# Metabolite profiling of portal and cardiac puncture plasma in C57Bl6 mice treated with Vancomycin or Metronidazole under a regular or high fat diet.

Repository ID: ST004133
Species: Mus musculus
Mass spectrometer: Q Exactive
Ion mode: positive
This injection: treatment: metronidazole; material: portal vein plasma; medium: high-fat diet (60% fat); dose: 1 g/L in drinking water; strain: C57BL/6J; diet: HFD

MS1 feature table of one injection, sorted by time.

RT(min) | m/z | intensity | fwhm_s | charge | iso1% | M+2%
7.98 | 445.285 | 1.5e5 | 4 | - | - | -
7.99 | 156.016 | 4.8e5 | 3 | - | - | -
7.99 | 132.101 | 4.0e5 | 1 | - | - | -
7.99 | 90.058 | 2.2e5 | 4 | - | - | -
7.99 | 118.060 | 6.7e5 | 3 | - | - | -
7.99 | 103.130 | 1.6e5 | 19 | - | - | -
8.00 | 131.117 | 1.1e6 | 3 | 1 | 9 | -
8.00 | 355.279 | 9.2e5 | 4 | 1 | 21 | -
8.00 | 91.058 | 5.9e5 | 1 | - | - | -
8.00 | 474.288 | 3.4e5 | 5 | 1 | 15 | -
8.00 | 487.798 | 1.9e5 | 5 | - | - | -
8.00 | 171.185 | 9.8e5 | 222 | 1 | 11 | -
8.00 | 304.173 | 4.7e5 | 5 | 1 | 18 | -
8.00 | 178.144 | 2.8e5 | 1 | 2 | 20 | -
8.01 | 143.153 | 7.1e5 | 51 | - | - | -
8.02 | 114.091 | 9.9e5 | 2 | 1 | 7 | -
8.02 | 487.296 | 4.1e5 | 5 | 1 | 21 | -
8.02 | 126.091 | 3.9e5 | 2 | - | - | -
8.02 | 106.086 | 3.1e5 | 3 | - | - | -
8.02 | 133.068 | 2.0e5 | 1 | 1 | 14 | -
8.02 | 563.798 | 2.1e5 | 3 | 2 | 50 | -
8.02 | 240.179 | 1.7e5 | 14 | 1 | 12 | -
8.03 | 173.077 | 3.2e5 | 8 | - | - | -
8.03 | 217.103 | 2.1e5 | 12 | - | - | -
8.03 | 530.826 | 1.6e5 | 4 | 2 | 62 | -
8.04 | 143.117 | 8.9e5 | 4 | 1 | 5 | -
8.04 | 126.091 | 5.4e5 | 1 | - | - | -
8.04 | 254.134 | 1.7e5 | 2 | 1 | 11 | -
8.05 | 552.808 | 2.6e5 | 3 | 2 | 55 | -
8.05 | 233.677 | 1.5e5 | 3 | 2 | 29 | -
8.05 | 134.044 | 4.9e5 | 6 | - | - | -
8.05 | 334.257 | 4.4e5 | 3 | 1 | 22 | -
8.05 | 173.200 | 4.2e5 | 180 | - | - | -
8.05 | 429.243 | 2.4e5 | 4 | - | - | -
8.06 | 102.127 | 2.1e6 | 11 | - | - | -
8.06 | 542.319 | 6.2e5 | 3 | 1 | 24 | -
8.06 | 541.817 | 2.6e5 | 4 | 1 | 20 | -
8.06 | 204.675 | 1.9e5 | 3 | 2 | 31 | -
8.06 | 177.024 | 1.1e6 | 3 | 1 | 4 | -
8.06 | 192.998 | 5.0e5 | 2 | - | - | -
8.06 | 118.085 | 3.9e5 | 30 | - | - | -
8.06 | 154.047 | 3.9e5 | 3 | - | - | -
8.06 | 546.350 | 3.2e5 | 4 | 1 | 30 | -
8.07 | 518.319 | 1.0e6 | 3 | 1 | 28 | -
8.07 | 354.137 | 2.6e5 | 3 | - | - | -
8.07 | 418.294 | 1.7e5 | 3 | 2 | 49 | -
8.08 | 87.055 | 1.1e6 | 2 | - | - | -
8.08 | 120.002 | 6.6e5 | 3 | - | - | -
8.08 | 138.015 | 2.1e5 | 3 | - | - | -
8.08 | 358.206 | 1.5e5 | 4 | - | - | -
8.09 | 131.089 | 8.7e5 | 1 | 1 | 2 | -
8.09 | 116.034 | 5.3e5 | 4 | - | - | -
8.09 | 427.300 | 3.1e5 | 6 | 2 | 47 | -
8.09 | 88.039 | 1.8e5 | 5 | - | - | -
8.09 | 156.039 | 1.7e5 | 3 | - | - | -
8.10 | 102.127 | 2.0e6 | 1 | - | - | -
8.10 | 171.148 | 1.3e6 | 17 | 1 | 9 | -
8.10 | 259.091 | 5.2e5 | 3 | 1 | 11 | -
8.10 | 152.067 | 2.4e5 | 3 | - | - | -
8.10 | 540.363 | 1.9e5 | 3 | 1 | 29 | -
8.10 | 443.269 | 1.8e5 | 5 | 2 | 45 | -
8.10 | 134.057 | 1.7e5 | 3 | - | - | -
8.10 | 500.042 | 1.6e5 | 4 | - | - | -
8.10 | 87.055 | 8.8e5 | 3 | 1 | 2 | -
8.10 | 421.038 | 8.5e5 | 3 | 1 | 15 | 4
8.10 | 478.060 | 5.4e5 | 3 | - | - | -
8.10 | 84.080 | 2.4e5 | 3 | - | - | -
8.10 | 786.593 | 2.2e5 | 6 | - | - | -
8.10 | 367.988 | 2.2e6 | 6 | - | - | -
8.10 | 90.054 | 2.0e6 | 4 | - | - | -
8.10 | 175.082 | 1.3e6 | 2 | 1 | 4 | 3
8.10 | 302.017 | 8.6e5 | 6 | 1 | 10 | -
8.10 | 233.075 | 6.8e5 | 7 | - | - | -
8.10 | 389.970 | 3.7e5 | 6 | 1 | 14 | -
8.10 | 255.057 | 2.7e5 | 2 | 1 | 6 | -
8.10 | 271.031 | 2.2e5 | 3 | - | - | -
8.10 | 526.384 | 1.6e5 | 3 | 1 | 28 | -
8.10 | 365.993 | 1.5e5 | 6 | - | - | -
8.11 | 344.011 | 1.3e6 | 6 | 1 | 10 | -
8.11 | 383.962 | 3.2e5 | 6 | 1 | 17 | 6
8.11 | 691.005 | 1.8e5 | 4 | 1 | 47 | -
8.11 | 349.115 | 1.7e5 | 3 | 1 | 10 | -
8.12 | 323.999 | 2.2e5 | 5 | - | - | -
8.12 | 345.136 | 7.0e5 | 4 | - | - | -
8.12 | 368.992 | 2.3e5 | 7 | 1 | 25 | -
8.13 | 130.049 | 1.8e6 | 2 | - | - | -
8.13 | 391.064 | 2.2e5 | 6 | 1 | 16 | -
8.14 | 76.075 | 2.7e6 | 2 | - | - | -
8.14 | 182.984 | 6.1e5 | 15 | - | - | -
8.14 | 496.301 | 5.6e5 | 10 | 2 | 53 | -
8.14 | 131.052 | 2.3e5 | 1 | - | - | -
8.15 | 102.127 | 2.0e6 | 4 | - | - | -
8.15 | 239.147 | 2.0e5 | 27 | - | - | -
8.16 | 151.143 | 1.7e6 | 2 | 1 | 6 | -
8.16 | 90.054 | 9.7e5 | 7 | - | - | -
8.16 | 509.309 | 2.8e5 | 4 | 2 | 45 | -
8.17 | 84.044 | 1.1e6 | 1 | - | - | -
8.17 | 247.165 | 9.9e5 | 11 | 1 | 15 | -
8.17 | 272.206 | 3.4e5 | 5 | - | - | -
8.18 | 514.057 | 2.8e5 | 4 | 1 | 20 | -
8.18 | 467.231 | 1.6e5 | 2 | 2 | 48 | -
8.18 | 492.075 | 9.9e5 | 4 | 1 | 24 | 4
8.18 | 127.049 | 6.2e5 | 3 | - | - | -
8.19 | 203.113 | 3.1e5 | 4 | - | - | -
8.19 | 489.167 | 2.9e5 | 4 | - | - | -
8.19 | 302.157 | 2.1e5 | 3 | - | - | -
8.19 | 171.061 | 3.4e5 | 5 | - | - | -
8.19 | 526.120 | 2.6e5 | 4 | 1 | 21 | -
8.20 | 101.070 | 1.5e6 | 4 | 1 | 4 | -
8.20 | 488.164 | 1.2e6 | 4 | - | - | -
8.20 | 171.075 | 7.1e5 | 4 | 1 | 8 | -
8.20 | 168.005 | 3.3e5 | 4 | - | - | -
8.20 | 638.142 | 2.9e5 | 2 | - | - | -
8.20 | 474.286 | 1.6e5 | 3 | - | - | -
8.20 | 193.057 | 1.5e5 | 5 | - | - | -
8.20 | 84.044 | 2.3e6 | 2 | 1 | 5 | -
8.20 | 244.585 | 7.3e5 | 4 | 2 | 30 | -
8.20 | 102.054 | 2.4e5 | 5 | - | - | -
8.20 | 241.078 | 1.5e5 | 2 | - | - | -
8.21 | 167.021 | 1.1e6 | 5 | - | - | -
8.21 | 219.096 | 1.0e6 | 4 | 1 | 14 | -
8.21 | 207.013 | 6.9e5 | 5 | - | - | -
8.21 | 337.107 | 3.3e5 | 5 | - | - | -
8.21 | 100.075 | 2.1e5 | 16 | - | - | -
8.21 | 186.028 | 1.5e5 | 4 | - | - | -
8.21 | 290.157 | 2.3e6 | 3 | 1 | 14 | -
8.21 | 315.125 | 1.0e6 | 5 | - | - | -
8.21 | 242.020 | 1.8e5 | 4 | - | - | -
8.21 | 161.091 | 1.6e5 | 2 | - | - | -
8.22 | 132.101 | 6.5e5 | 10 | - | - | -
8.22 | 510.146 | 2.1e5 | 4 | - | - | -
8.22 | 527.139 | 1.8e5 | 2 | - | - | -
8.22 | 117.067 | 7.6e5 | 3 | - | - | -
8.22 | 81.017 | 3.3e5 | 71 | - | - | -
8.22 | 135.101 | 3.1e5 | 75 | - | - | -
8.22 | 607.137 | 1.5e5 | 1 | - | - | -
8.23 | 170.055 | 3.9e5 | 5 | - | - | -
8.23 | 269.692 | 1.9e5 | 3 | - | - | -
8.23 | 124.086 | 1.7e5 | 10 | - | - | -
8.23 | 191.039 | 2.5e6 | 5 | - | - | -
8.23 | 203.138 | 7.9e5 | 3 | - | - | -
8.23 | 231.132 | 3.2e5 | 4 | - | - | -
8.23 | 519.318 | 2.8e5 | 6 | - | - | -
8.23 | 333.120 | 3.7e5 | 4 | - | - | -
8.23 | 359.088 | 3.5e5 | 4 | - | - | -
8.23 | 461.070 | 3.3e5 | 3 | - | - | -
8.24 | 138.052 | 1.6e6 | 3 | - | - | -
8.24 | 512.332 | 4.2e5 | 4 | 1 | 31 | -
8.25 | 160.034 | 1.5e6 | 3 | - | - | -
8.25 | 240.100 | 4.9e5 | 4 | - | - | -
8.25 | 176.007 | 1.6e5 | 3 | - | - | -
8.25 | 157.096 | 2.2e5 | 4 | - | - | -
8.25 | 114.066 | 1.9e5 | 15 | - | - | -
8.26 | 534.313 | 3.7e5 | 4 | 1 | 32 | -
8.26 | 360.135 | 5.0e5 | 3 | 1 | 27 | -
8.26 | 465.282 | 1.7e5 | 2 | - | - | -
8.26 | 154.026 | 1.7e5 | 2 | - | - | -
8.27 | 217.128 | 5.0e5 | 3 | 1 | 8 | -
8.27 | 141.958 | 3.5e5 | 14 | - | - | -
8.27 | 276.178 | 1.8e5 | 3 | - | - | -
8.27 | 518.816 | 4.9e5 | 6 | 1 | 14 | -
8.27 | 413.320 | 2.2e5 | 4 | 1 | 21 | -
8.28 | 102.127 | 2.0e6 | 11 | - | - | -
8.28 | 207.164 | 1.7e5 | 4 | - | - | -
8.28 | 220.018 | 5.4e5 | 4 | 1 | 14 | 46
8.29 | 240.179 | 2.0e5 | 5 | - | - | -
8.30 | 249.106 | 1.5e5 | 4 | - | - | -
8.31 | 117.101 | 2.1e5 | 3 | - | - | -
8.32 | 148.113 | 1.5e5 | 6 | - | - | -
8.32 | 243.181 | 8.0e5 | 3 | 1 | 11 | 40
8.33 | 207.205 | 3.2e5 | 2 | - | - | -
8.34 | 105.103 | 1.2e6 | 4 | 1 | 12 | -
8.35 | 105.112 | 6.7e5 | 2 | - | - | -
8.35 | 199.156 | 3.3e5 | 4 | 2 | 29 | -
8.36 | 496.301 | 1.6e5 | 2 | - | - | -
8.36 | 104.110 | 1.9e6 | 2 | - | - | -
8.37 | 365.114 | 2.3e6 | 4 | 1 | 19 | 5
8.38 | 86.096 | 3.1e5 | 1 | - | - | -
8.39 | 102.127 | 2.0e6 | 6 | - | - | -
8.39 | 540.327 | 1.3e6 | 7 | 1 | 21 | -
8.39 | 136.047 | 9.5e5 | 1 | - | - | -
8.39 | 357.294 | 8.1e5 | 4 | 1 | 19 | -
8.39 | 385.289 | 5.7e5 | 6 | 1 | 22 | -
8.39 | 90.976 | 2.5e5 | 14 | - | - | -
8.39 | 179.151 | 1.8e5 | 3 | 2 | 17 | -
8.40 | 276.142 | 3.5e5 | 4 | 1 | 18 | -
8.40 | 105.110 | 1.5e6 | 1 | - | - | -
8.40 | 133.073 | 6.0e5 | 1 | - | - | -
8.40 | 140.999 | 3.1e5 | 28 | - | - | -
8.41 | 133.079 | 2.7e6 | 1 | - | - | -
8.41 | 161.136 | 4.6e5 | 4 | - | - | -
8.41 | 105.110 | 9.5e5 | 2 | - | - | -
8.41 | 540.829 | 6.4e5 | 6 | - | - | -
8.42 | 375.713 | 1.4e6 | 4 | 2 | 48 | -
8.42 | 750.416 | 2.2e5 | 4 | 1 | 63 | -
8.42 | 133.073 | 2.3e6 | 1 | - | - | -
8.42 | 142.990 | 2.5e5 | 12 | - | - | -
8.42 | 235.091 | 1.6e5 | 4 | - | - | -
8.43 | 172.030 | 2.3e5 | 8 | - | - | -
8.43 | 145.954 | 4.4e5 | 8 | - | - | -
8.44 | 275.026 | 1.6e5 | 4 | - | - | -
8.44 | 90.054 | 2.1e6 | 3 | 1 | 4 | -
8.44 | 496.337 | 2.2e5 | 17 | 1 | 43 | -
8.45 | 547.264 | 8.5e5 | 4 | 1 | 25 | -
8.45 | 140.995 | 7.4e5 | 11 | - | - | -
8.45 | 139.987 | 6.3e5 | 10 | - | - | -
8.45 | 114.066 | 5.4e5 | 5 | - | - | -
8.45 | 176.040 | 4.9e5 | 4 | - | - | -
8.45 | 205.081 | 4.5e5 | 4 | - | - | -
8.45 | 163.122 | 3.6e5 | 4 | - | - | -
8.45 | 438.176 | 2.6e5 | 3 | - | - | -
8.45 | 307.108 | 2.5e5 | 4 | - | - | -
8.45 | 155.055 | 2.2e5 | 4 | - | - | -
8.45 | 152.021 | 1.9e5 | 8 | - | - | -
8.45 | 163.964 | 1.7e5 | 10 | - | - | -
8.45 | 678.330 | 6.2e5 | 3 | 1 | 22 | -
8.45 | 525.282 | 3.7e5 | 2 | - | - | -
8.46 | 234.000 | 3.1e5 | 4 | - | - | -
8.46 | 141.982 | 2.8e5 | 11 | - | - | -
8.46 | 264.141 | 2.5e5 | 5 | - | - | -
8.46 | 286.123 | 1.6e5 | 5 | - | - | -
8.46 | 432.168 | 1.5e5 | 4 | - | - | -
8.46 | 187.983 | 1.5e5 | 1 | - | - | -
8.47 | 518.314 | 2.5e5 | 5 | - | - | -
8.47 | 186.980 | 1.6e6 | 11 | - | - | -
8.47 | 226.011 | 7.3e5 | 12 | - | - | -
8.47 | 143.958 | 5.8e5 | 11 | - | - | -
8.47 | 161.969 | 2.9e5 | 10 | - | - | -
8.47 | 188.977 | 2.4e5 | 10 | - | - | -
8.48 | 139.122 | 4.6e5 | 99 | - | - | -
8.48 | 360.135 | 1.8e5 | 4 | - | - | -
8.48 | 126.054 | 1.8e5 | 17 | - | - | -
8.48 | 128.070 | 1.5e5 | 20 | - | - | -
8.49 | 185.988 | 2.5e5 | 10 | - | - | -
8.49 | 409.112 | 1.6e5 | 1 | - | - | -
8.49 | 228.006 | 3.0e5 | 11 | - | - | -
8.49 | 190.117 | 2.1e5 | 4 | - | - | -
8.50 | 102.127 | 1.9e6 | 14 | - | - | -
8.50 | 257.201 | 9.1e5 | 4 | 2 | 22 | -
8.50 | 116.070 | 7.1e5 | 1 | 1 | 7 | -
8.50 | 111.020 | 4.3e5 | 8 | - | - | -
8.50 | 131.533 | 3.8e5 | 5 | - | - | -
8.50 | 112.017 | 1.8e5 | 4 | - | - | -
8.50 | 189.122 | 6.7e5 | 4 | 1 | 11 | -
8.50 | 583.400 | 2.2e5 | 4 | - | - | -
8.51 | 329.152 | 3.1e5 | 2 | 1 | 14 | -
8.51 | 177.099 | 2.2e5 | 3 | - | - | -
8.52 | 113.070 | 2.1e5 | 4 | - | - | -
8.52 | 428.331 | 2.0e5 | 4 | 1 | 22 | -
8.52 | 181.987 | 1.8e5 | 15 | - | - | -
8.52 | 292.203 | 1.0e6 | 4 | 2 | 27 | -
8.52 | 214.058 | 7.7e5 | 2 | 1 | 6 | 7
8.53 | 562.339 | 1.6e6 | 7 | 2 | 57 | -
8.53 | 220.065 | 2.9e5 | 4 | 1 | 6 | -
8.54 | 146.080 | 5.2e5 | 4 | - | - | -
8.54 | 387.305 | 2.3e5 | 4 | - | - | -
8.54 | 301.209 | 2.0e5 | 5 | 2 | 30 | -
8.55 | 175.107 | 3.6e5 | 4 | - | - | -
8.55 | 116.070 | 5.5e5 | 2 | - | - | -
8.58 | 123.080 | 2.6e5 | 29 | - | - | -
8.58 | 144.555 | 2.6e5 | 2 | - | - | -
8.58 | 307.135 | 1.7e5 | 4 | - | - | -
8.58 | 631.233 | 1.5e5 | 3 | - | - | -
8.59 | 609.251 | 2.4e5 | 3 | 1 | 36 | 12
8.59 | 174.580 | 1.8e5 | 4 | 2 | 24 | -
8.59 | 288.103 | 4.2e5 | 4 | 1 | 17 | -
8.59 | 144.555 | 3.0e5 | 2 | - | - | -
8.59 | 194.095 | 2.9e5 | 4 | 2 | 21 | -
8.59 | 154.067 | 3.2e5 | 4 | 2 | 20 | -
8.60 | 327.111 | 1.5e6 | 4 | 1 | 16 | 4
8.60 | 343.085 | 1.2e6 | 4 | 1 | 15 | -
8.60 | 391.281 | 1.9e5 | 31 | - | - | -
8.60 | 272.206 | 1.6e5 | 4 | 1 | 15 | -
8.62 | 198.086 | 2.7e5 | 3 | - | - | -
8.63 | 216.062 | 8.1e5 | 4 | 1 | 6 | -
8.63 | 221.168 | 1.4e6 | 4 | 2 | 25 | -
8.63 | 158.026 | 8.5e5 | 75 | - | - | -
8.64 | 262.127 | 2.1e5 | 3 | 1 | 16 | -
8.64 | 357.005 | 2.0e5 | 5 | 1 | 25 | 69
8.64 | 355.009 | 3.5e5 | 5 | - | - | -
8.64 | 132.076 | 8.5e5 | 2 | - | - | -
8.65 | 245.159 | 2.7e5 | 4 | - | - | -
8.65 | 100.111 | 2.7e5 | 28 | 1 | 6 | -
8.65 | 246.132 | 1.6e5 | 3 | 1 | 14 | -
8.66 | 584.352 | 1.6e6 | 9 | 2 | 58 | -
8.66 | 128.019 | 5.4e5 | 1 | - | - | -
8.66 | 284.206 | 4.7e5 | 6 | 2 | 32 | -
8.67 | 256.211 | 8.2e5 | 4 | 1 | 14 | -
8.67 | 253.182 | 3.1e5 | 5 | 2 | 30 | -
8.67 | 217.103 | 2.0e5 | 35 | - | - | -
8.68 | 110.008 | 9.6e5 | 1 | - | - | -
8.68 | 261.143 | 2.9e5 | 3 | 1 | 12 | -
8.69 | 85.028 | 1.9e5 | 1 | - | - | -
8.69 | 126.054 | 1.7e5 | 14 | - | - | -
8.69 | 192.061 | 6.9e5 | 9 | - | - | -
8.70 | 244.211 | 2.7e6 | 4 | 1 | 11 | -
8.70 | 276.117 | 1.2e6 | 5 | - | - | -
8.70 | 110.008 | 1.1e6 | 2 | - | - | -
8.70 | 100.075 | 2.0e5 | 17 | - | - | -
8.70 | 100.111 | 2.2e5 | 2 | - | - | -
8.71 | 128.018 | 1.3e6 | 8 | 1 | 18 | -
8.71 | 85.028 | 4.1e5 | 2 | - | - | -
8.71 | 205.120 | 8.5e5 | 2 | - | - | -
8.71 | 112.006 | 1.9e5 | 6 | - | - | -
8.71 | 265.014 | 1.6e5 | 3 | - | - | -
8.72 | 111.009 | 1.6e5 | 6 | - | - | -
8.72 | 145.049 | 4.3e5 | 5 | 1 | 8 | -
8.72 | 94.045 | 3.6e5 | 5 | - | - | -
8.73 | 152.035 | 9.8e5 | 8 | - | - | -
8.73 | 130.016 | 2.3e5 | 7 | - | - | -
8.73 | 205.120 | 9.3e5 | 2 | - | - | -
8.73 | 226.103 | 5.6e5 | 4 | - | - | -
8.73 | 85.028 | 5.4e5 | 2 | - | - | -
8.73 | 130.158 | 1.5e5 | 2 | - | - | -
8.73 | 102.127 | 1.8e6 | 2 | - | - | -
8.73 | 407.236 | 1.8e5 | 2 | - | - | -
8.73 | 354.009 | 1.6e5 | 2 | - | - | -
8.74 | 169.045 | 7.8e5 | 9 | - | - | -
8.74 | 562.339 | 3.9e5 | 9 | 2 | 66 | -
8.74 | 144.981 | 3.8e5 | 37 | - | - | -
8.75 | 166.052 | 2.6e6 | 2 | - | - | -
8.75 | 330.146 | 3.0e5 | 3 | - | - | -
8.75 | 239.147 | 2.7e5 | 31 | - | - | -
8.75 | 146.979 | 2.4e5 | 24 | - | - | -
8.75 | 118.064 | 2.6e5 | 80 | - | - | -
8.76 | 129.065 | 5.3e5 | 3 | - | - | -
8.76 | 116.070 | 3.6e5 | 10 | - | - | -
8.76 | 102.127 | 1.8e6 | 2 | 1 | 9 | -
8.76 | 606.365 | 1.7e6 | 8 | - | - | -
8.76 | 117.138 | 1.9e5 | 9 | - | - | -
8.77 | 352.013 | 2.1e5 | 3 | - | - | -
8.77 | 353.007 | 2.0e5 | 4 | - | - | -
8.77 | 248.147 | 8.1e5 | 3 | 1 | 14 | -
8.77 | 272.206 | 3.5e5 | 4 | 1 | 18 | -
8.77 | 370.997 | 3.4e5 | 4 | - | - | -
8.77 | 149.026 | 1.6e5 | 4 | - | - | -
8.77 | 262.163 | 1.3e6 | 3 | 1 | 16 | -
8.77 | 606.867 | 1.1e6 | 9 | 1 | 13 | -
8.77 | 148.132 | 2.0e5 | 4 | - | - | -
8.78 | 104.106 | 5.5e5 | 2 | - | - | -
8.78 | 188.034 | 4.8e5 | 4 | - | - | -
8.79 | 102.127 | 1.7e6 | 2 | - | - | -
8.80 | 196.153 | 2.1e5 | 26 | 1 | 11 | -
8.80 | 274.222 | 1.7e5 | 3 | 1 | 15 | -
8.80 | 159.076 | 6.5e5 | 3 | 1 | 9 | -
8.81 | 607.368 | 3.8e5 | 9 | 1 | 9 | -
8.81 | 147.120 | 1.6e6 | 4 | 1 | 3 | -
8.81 | 104.106 | 5.5e5 | 2 | 1 | 7 | -
8.81 | 167.012 | 1.5e6 | 2 | - | - | -
8.81 | 125.986 | 1.4e6 | 2 | - | - | -
8.82 | 132.138 | 2.3e5 | 4 | - | - | -
8.83 | 102.127 | 1.8e6 | 4 | - | - | -
8.83 | 84.959 | 3.6e5 | 2 | - | - | -
8.83 | 296.043 | 1.7e5 | 8 | - | - | -
8.84 | 428.279 | 1.5e5 | 4 | - | - | -
8.85 | 221.168 | 2.7e5 | 3 | - | - | -
8.85 | 158.026 | 8.4e5 | 18 | - | - | -
8.85 | 102.033 | 2.3e5 | 1 | - | - | -
8.86 | 84.959 | 8.9e5 | 2 | - | - | -
8.87 | 128.070 | 1.7e5 | 4 | - | - | -
8.88 | 239.062 | 2.1e5 | 4 | - | - | -
8.88 | 585.355 | 1.8e5 | 2 | - | - | -
8.89 | 189.086 | 3.7e5 | 4 | - | - | -
8.89 | 74.097 | 1.6e5 | 1 | - | - | -
8.89 | 200.068 | 2.0e5 | 3 | - | - | -
8.89 | 184.093 | 2.1e6 | 4 | - | - | -
8.89 | 323.215 | 7.3e5 | 3 | - | - | -
8.89 | 345.197 | 2.1e5 | 1 | - | - | -
8.90 | 248.147 | 7.8e5 | 5 | - | - | -
8.90 | 103.038 | 1.6e5 | 2 | - | - | -
8.90 | 164.115 | 2.6e6 | 4 | 1 | 10 | -
8.90 | 296.053 | 1.9e5 | 2 | - | - | -
8.91 | 629.380 | 4.9e5 | 8 | - | - | -
8.91 | 185.097 | 1.7e5 | 3 | - | - | -
8.92 | 143.996 | 2.2e6 | 14 | - | - | -
8.92 | 141.065 | 1.6e6 | 5 | 1 | 9 | -
8.92 | 90.525 | 2.2e5 | 5 | - | - | -
8.92 | 628.377 | 1.9e6 | 6 | 2 | 62 | -
8.92 | 84.959 | 1.5e6 | 3 | - | - | -
8.92 | 122.546 | 4.4e5 | 4 | - | - | -
8.92 | 145.169 | 3.9e5 | 157 | - | - | -
8.92 | 240.179 | 2.8e5 | 63 | - | - | -
8.92 | 255.942 | 2.4e5 | 6 | - | - | -
8.93 | 102.127 | 1.8e6 | 4 | - | - | -
8.93 | 129.978 | 2.7e5 | 9 | - | - | -
8.93 | 642.393 | 1.7e5 | 2 | 2 | 90 | -
8.93 | 111.038 | 1.5e6 | 1 | - | - | -
8.93 | 102.033 | 9.2e5 | 1 | - | - | -
8.93 | 152.946 | 5.1e5 | 13 | - | - | -
8.93 | 142.026 | 3.9e5 | 11 | - | - | -
8.93 | 104.106 | 3.9e5 | 10 | - | - | -
8.93 | 170.957 | 1.9e5 | 9 | - | - | -
8.93 | 232.118 | 1.5e5 | 2 | - | - | -
8.94 | 84.959 | 1.5e6 | 1 | - | - | -
8.94 | 245.074 | 3.1e5 | 10 | - | - | -
8.94 | 103.130 | 1.8e5 | 8 | - | - | -
8.94 | 629.881 | 1.8e5 | 3 | 2 | 47 | -
8.94 | 72.080 | 1.7e5 | 7 | - | - | -
8.94 | 296.968 | 1.6e5 | 7 | - | - | -
8.94 | 214.916 | 1.5e5 | 5 | - | - | -
